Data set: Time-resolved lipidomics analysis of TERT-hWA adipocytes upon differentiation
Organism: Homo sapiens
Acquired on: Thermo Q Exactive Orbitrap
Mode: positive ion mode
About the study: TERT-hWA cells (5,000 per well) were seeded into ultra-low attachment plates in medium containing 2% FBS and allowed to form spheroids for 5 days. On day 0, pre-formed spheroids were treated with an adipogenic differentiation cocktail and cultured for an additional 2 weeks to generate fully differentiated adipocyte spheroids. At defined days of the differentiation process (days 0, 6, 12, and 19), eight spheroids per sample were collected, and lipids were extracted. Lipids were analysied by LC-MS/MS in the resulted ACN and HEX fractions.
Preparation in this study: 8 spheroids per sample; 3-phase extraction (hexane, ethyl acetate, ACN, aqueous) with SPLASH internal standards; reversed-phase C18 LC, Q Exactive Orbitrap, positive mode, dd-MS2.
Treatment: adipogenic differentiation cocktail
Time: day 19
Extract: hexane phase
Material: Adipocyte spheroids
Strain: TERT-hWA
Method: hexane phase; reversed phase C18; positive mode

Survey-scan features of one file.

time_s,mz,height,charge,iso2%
628,554.177,4.0e4,-,-
628,293.173,3.9e4,-,-
628,777.813,3.6e4,-,-
628,567.440,3.3e4,-,-
628,311.147,2.9e4,-,-
628,582.863,2.5e4,-,-
631,432.281,2.9e4,-,-
633,547.472,6.7e4,-,-
633,504.860,5.2e4,-,-
633,780.635,4.9e4,-,-
633,286.202,3.9e4,-,-
633,352.233,3.8e4,-,-
636,1075.712,1.8e5,-,-
636,707.493,7.2e4,-,-
636,545.458,4.7e4,-,-
636,368.872,4.5e4,-,-
636,877.571,4.0e4,-,-
636,631.810,3.9e4,-,-
639,721.508,2.1e5,-,-
639,607.391,2.1e5,-,-
639,821.410,1.9e5,1,-
639,796.564,1.8e5,1,-
639,743.392,1.8e5,-,-
639,784.525,1.6e5,1,-
639,777.569,1.4e5,-,-
639,796.527,1.3e5,1,-
639,393.288,5.5e4,-,-
639,606.788,5.4e4,-,-
639,572.488,5.2e4,-,-
639,997.570,4.9e4,-,-
639,258.170,4.8e4,-,-
639,400.903,4.6e4,-,-
639,443.334,4.4e4,-,-
639,317.194,4.2e4,-,-
639,480.158,4.2e4,-,-
639,259.123,3.9e4,-,-
639,497.831,3.0e4,-,-
642,1076.717,2.2e5,1,-
642,749.539,9.7e4,-,-
642,974.810,7.2e4,-,-
642,562.819,4.9e4,-,-
642,400.234,4.6e4,-,-
642,283.175,3.4e4,-,-
642,261.222,3.2e4,-,-
644,580.495,7.8e4,-,-
644,963.588,7.5e4,-,-
644,835.523,6.2e4,-,-
644,272.945,4.9e4,-,-
644,332.331,4.7e4,-,-
644,269.175,4.0e4,-,-
644,283.973,3.8e4,-,-
644,421.889,3.4e4,-,-
644,280.175,3.4e4,-,-
644,278.269,3.2e4,-,-
644,287.154,2.8e4,-,-
647,567.892,4.4e4,-,-
647,259.205,3.8e4,-,-
650,608.526,9.2e4,-,-
650,670.151,6.0e4,-,-
650,528.499,4.4e4,-,-
650,489.395,4.4e4,-,-
650,668.620,4.2e4,-,-
650,299.258,3.8e4,-,-
650,271.227,3.4e4,-,-
650,565.819,2.8e4,-,-
653,752.791,4.9e4,-,-
653,359.859,4.7e4,-,-
655,629.455,8.1e4,-,-
655,613.481,6.0e4,-,-
655,312.253,4.2e4,-,-
655,300.254,3.1e4,-,-
658,373.070,3.0e4,-,-
658,317.305,2.9e4,-,-
658,523.520,2.8e4,-,-
661,1072.309,1.2e5,1,104
661,334.332,6.5e4,-,-
661,312.230,3.5e4,-,-
661,290.196,3.3e4,-,-
661,284.186,3.2e4,-,-
663,550.218,2.3e5,1,30
663,271.033,7.6e4,-,-
663,518.515,7.1e4,-,-
663,462.147,4.9e4,-,-
663,576.557,4.7e4,-,-
663,406.330,3.6e4,-,-
663,392.374,2.9e4,-,-
663,291.872,2.8e4,-,-
663,368.265,2.8e4,-,-
666,532.440,2.1e5,-,-
666,560.472,1.3e5,-,-
666,553.370,7.3e4,-,-
666,269.075,5.4e4,-,-
666,572.489,3.9e4,-,-
666,366.264,2.7e4,-,-
666,330.264,2.7e4,-,-
666,338.342,2.4e4,-,-
669,626.536,1.7e5,1,-
669,619.435,1.3e5,1,-
669,271.115,5.1e4,-,-
669,360.311,3.4e4,-,-
669,292.864,2.7e4,-,-
669,274.165,2.7e4,-,-
671,585.450,6.1e4,1,-
671,513.371,5.1e4,-,-
671,365.346,2.6e4,-,-
671,322.296,2.3e4,-,-
674,444.288,3.2e4,-,-
677,741.565,1.0e5,1,-
677,736.610,9.0e4,1,-
679,715.549,7.4e4,1,-
679,764.639,5.1e4,-,-
679,429.261,4.5e4,-,-
679,285.131,3.2e4,-,-
682,414.183,1.2e5,-,-
682,432.281,3.1e4,-,-
685,438.349,6.7e4,-,-
685,643.492,5.3e4,-,-
685,359.254,5.2e4,-,-
685,738.625,5.1e4,1,-
685,253.142,3.0e4,-,-
687,255.059,2.4e5,-,-
687,710.593,5.4e4,-,-
687,409.272,3.4e4,-,-
687,529.462,3.4e4,-,-
687,630.806,2.8e4,-,-
690,793.509,4.7e4,-,-
690,280.097,3.1e4,-,-
690,470.333,2.8e4,-,-
690,280.176,2.8e4,-,-
693,650.537,1.4e5,-,-
693,655.492,1.1e5,-,-
693,908.239,7.4e4,-,-
693,910.238,4.4e4,-,-
693,300.254,3.8e4,-,-
693,408.311,3.1e4,-,-
693,582.863,2.9e4,-,-
695,544.893,2.7e4,-,-
698,482.288,3.4e4,-,-
701,389.346,3.2e4,-,-
701,808.753,2.8e4,-,-
701,265.143,2.7e4,-,-
703,568.578,2.2e5,1,-
703,610.625,1.9e5,1,-
703,1096.047,1.6e5,1,-
703,596.610,9.3e4,-,-
703,949.795,6.0e4,1,-
703,391.108,4.0e4,-,-
703,480.354,4.0e4,-,-
703,439.872,3.8e4,-,-
703,381.341,3.8e4,-,-
703,468.891,3.8e4,-,-
706,675.518,7.4e4,-,-
706,670.562,7.2e4,-,-
706,537.502,6.8e4,-,-
706,332.916,4.3e4,-,-
706,319.285,3.4e4,-,-
706,541.451,3.3e4,-,-
706,346.223,3.2e4,-,-
706,424.898,2.8e4,-,-
709,422.385,3.3e4,-,-
711,632.504,1.8e5,1,-
711,660.535,1.2e5,-,-
711,653.434,1.0e5,-,-
711,712.235,9.0e4,1,-
711,532.531,6.4e4,-,-
711,288.217,4.5e4,-,-
714,638.572,2.0e5,1,-
714,339.289,4.7e4,-,-
714,330.300,4.1e4,-,-
714,683.487,3.9e4,-,-
717,722.514,2.3e5,1,-
717,372.066,2.1e5,-,-
717,727.469,1.9e5,-,-
717,416.374,1.8e5,1,-
717,1147.328,8.7e4,-,-
717,1149.327,6.1e4,-,-
717,281.165,3.8e4,-,-
717,563.370,2.9e4,-,-
719,657.468,1.2e5,-,-
719,311.257,1.2e5,-,-
719,474.489,6.4e4,-,-
719,448.291,4.5e4,-,-
719,702.536,3.9e4,-,-
719,285.243,3.6e4,-,-
719,415.186,3.3e4,-,-
719,290.196,3.1e4,-,-
719,318.228,2.9e4,-,-
719,326.342,2.7e4,-,-
719,553.198,2.7e4,-,-
722,717.387,2.3e5,1,-
722,558.510,1.5e5,-,-
722,549.488,1.4e5,-,-
722,313.274,1.2e5,-,-
722,579.441,8.4e4,-,-
722,342.300,3.7e4,-,-
722,280.097,3.4e4,-,-
722,408.311,2.8e4,-,-
725,374.063,2.0e5,-,-
725,302.233,3.2e4,-,-
725,286.274,3.2e4,-,-
725,334.223,2.9e4,-,-
727,641.513,9.4e4,1,-
727,636.557,7.3e4,-,-
727,385.154,2.9e4,-,-
730,360.311,3.5e4,-,-
730,368.265,3.1e4,-,-
730,507.860,2.7e4,-,-
733,283.151,3.7e4,-,-
733,362.759,3.2e4,-,-
736,305.253,3.9e4,-,-
738,325.221,1.5e5,-,-
738,385.235,4.0e4,-,-
738,399.178,3.7e4,-,-
741,886.768,4.1e4,-,-
741,577.539,4.0e4,-,-
741,284.994,3.1e4,-,-
744,293.173,4.9e4,-,-
744,777.813,3.7e4,-,-
744,329.158,3.6e4,-,-
744,326.269,3.2e4,-,-
744,278.269,3.0e4,-,-
744,283.190,2.9e4,-,-
744,392.374,2.8e4,-,-
744,295.152,2.7e4,-,-
746,381.300,1.3e5,-,-
746,736.645,7.8e4,-,-
746,672.778,4.4e4,-,-
746,259.206,4.3e4,-,-
749,666.567,1.7e5,-,-
749,694.598,5.6e4,-,-
749,355.283,4.7e4,-,-
751,551.552,7.2e4,-,-
751,742.762,3.9e4,-,-
751,591.402,3.4e4,-,-
754,764.640,6.0e4,-,-
754,626.579,5.2e4,-,-
754,696.614,4.5e4,-,-
754,308.207,3.9e4,-,-
754,324.237,3.7e4,-,-
754,274.165,3.3e4,-,-
757,529.462,1.8e5,-,-
757,640.552,1.3e5,1,-
757,710.630,8.4e4,1,-
757,769.595,7.0e4,-,-
757,699.477,6.4e4,-,-
757,668.582,5.7e4,-,-
757,267.121,4.4e4,-,-
757,983.260,4.1e4,-,-
757,766.584,3.7e4,-,-
757,429.844,3.7e4,-,-
760,759.554,1.5e5,1,-
760,597.486,1.3e5,-,-
760,766.656,1.2e5,1,-
760,353.268,8.0e4,-,-
760,1021.769,7.3e4,1,-
760,626.482,5.6e4,-,-
760,631.437,4.4e4,-,-
760,328.321,4.1e4,-,-
760,421.889,3.7e4,-,-
760,257.100,3.7e4,-,-
760,283.226,3.7e4,-,-
760,384.347,3.6e4,-,-
760,286.202,3.5e4,-,-
762,358.251,2.1e5,-,-
762,678.567,2.0e5,1,-
762,683.523,1.4e5,1,-
762,717.565,7.7e4,-,-
762,706.598,6.9e4,-,-
762,698.593,5.6e4,-,-
762,563.822,4.4e4,-,-
765,770.543,1.3e5,-,-
765,712.609,8.1e4,-,-
765,803.638,5.8e4,-,-
765,514.876,5.0e4,-,-
765,442.303,5.0e4,-,-
765,337.235,3.8e4,-,-
765,567.892,3.5e4,-,-
768,621.450,1.2e5,-,-
770,488.504,7.4e4,-,-
770,391.108,5.2e4,-,-
770,820.778,3.7e4,-,-
773,744.527,1.6e5,1,-
773,749.482,1.2e5,-,-
773,576.583,6.3e4,-,-
773,604.565,5.6e4,-,-
773,378.358,5.4e4,-,-
773,495.834,5.2e4,-,-
773,576.488,5.2e4,-,-
773,751.563,4.8e4,-,-
773,468.890,4.7e4,-,-
773,560.424,4.3e4,-,-
773,400.903,4.0e4,-,-
776,590.552,1.3e5,1,-
776,492.441,1.1e5,1,-
776,331.223,6.1e4,-,-
776,460.306,4.6e4,-,-
776,557.446,4.6e4,-,-
776,304.300,4.5e4,-,-
776,393.287,4.0e4,-,-
776,258.207,3.4e4,-,-
778,943.737,7.3e4,-,-
778,303.290,3.5e4,-,-
778,400.233,3.1e4,-,-
784,317.115,1.4e5,-,-
784,786.253,6.5e4,-,-
784,394.302,5.7e4,-,-
784,283.151,4.4e4,-,-
784,272.222,4.3e4,-,-
784,544.894,3.6e4,-,-
784,381.341,3.6e4,-,-
784,422.290,3.6e4,-,-
786,351.100,1.9e5,-,-
786,671.523,7.1e4,-,-
786,672.526,5.8e4,-,-
786,349.060,5.1e4,-,-
786,563.371,3.7e4,-,-
789,666.568,9.0e4,1,-
789,698.594,4.2e4,-,-
792,640.552,2.3e5,1,-
792,645.507,1.8e5,1,-
792,415.273,6.9e4,-,-
792,661.480,6.1e4,-,-
792,668.584,6.1e4,-,-
792,429.261,4.4e4,-,-
792,703.548,4.2e4,-,-
792,280.176,3.4e4,-,-
792,290.196,3.3e4,-,-
792,385.154,3.1e4,-,-
797,659.501,1.3e5,-,-
797,352.103,4.1e4,-,-
797,699.797,3.9e4,-,-
797,845.801,3.1e4,-,-
800,652.672,1.5e5,1,-
800,596.610,1.2e5,1,-
800,624.641,7.7e4,-,-
800,639.660,5.8e4,-,-
800,455.314,4.2e4,-,-
803,818.189,1.4e5,1,66
803,640.587,1.4e5,1,-
803,974.813,4.7e4,-,-
803,339.289,4.6e4,-,-
803,450.358,4.4e4,-,-
803,270.978,4.2e4,-,-
803,334.837,4.0e4,-,-
805,529.462,7.1e4,-,-
805,371.885,3.4e4,-,-
808,813.659,1.4e5,1,-
808,809.707,6.1e4,-,-
808,476.906,4.6e4,-,-
808,253.216,4.0e4,-,-
808,385.235,3.8e4,-,-
808,346.223,3.6e4,-,-
811,454.293,5.5e4,-,-
811,253.142,3.4e4,-,-
811,421.889,3.2e4,-,-
813,607.471,1.5e5,-,-
813,465.378,5.4e4,-,-
813,317.305,3.7e4,-,-
813,283.226,3.4e4,-,-
816,255.196,4.9e4,-,-
816,352.248,4.1e4,-,-
816,276.217,4.0e4,-,-
816,335.175,4.0e4,-,-
816,366.264,3.3e4,-,-
819,726.287,1.4e5,1,-
819,811.641,6.4e4,-,-
819,269.074,5.0e4,-,-
819,305.252,4.3e4,-,-
819,278.269,3.3e4,-,-
821,348.990,6.3e4,-,-
821,350.987,5.6e4,-,-
821,293.173,4.6e4,-,-
824,313.162,4.9e4,-,-
824,337.235,3.6e4,-,-
824,258.170,3.5e4,-,-
827,711.553,1.3e5,1,-
827,730.599,9.8e4,-,-
827,704.582,8.1e4,-,-
827,332.207,4.4e4,-,-
829,706.599,1.8e5,1,-
829,764.676,4.7e4,-,-
829,280.212,4.0e4,-,-
832,771.611,2.0e5,1,-
832,786.573,1.3e5,1,-
832,835.723,8.0e4,-,-
832,257.100,4.1e4,-,-
832,317.194,4.1e4,-,-
832,324.237,3.8e4,-,-
832,283.175,3.6e4,-,-
835,717.483,2.0e5,1,-
835,637.540,1.8e5,-,-
835,695.600,8.7e4,-,-
835,744.498,7.6e4,-,-
835,937.672,7.3e4,-,-
835,792.673,6.4e4,-,-
835,734.629,5.5e4,-,-
835,377.326,5.2e4,-,-
835,393.288,5.1e4,-,-
835,283.190,4.5e4,-,-
835,429.319,4.4e4,-,-
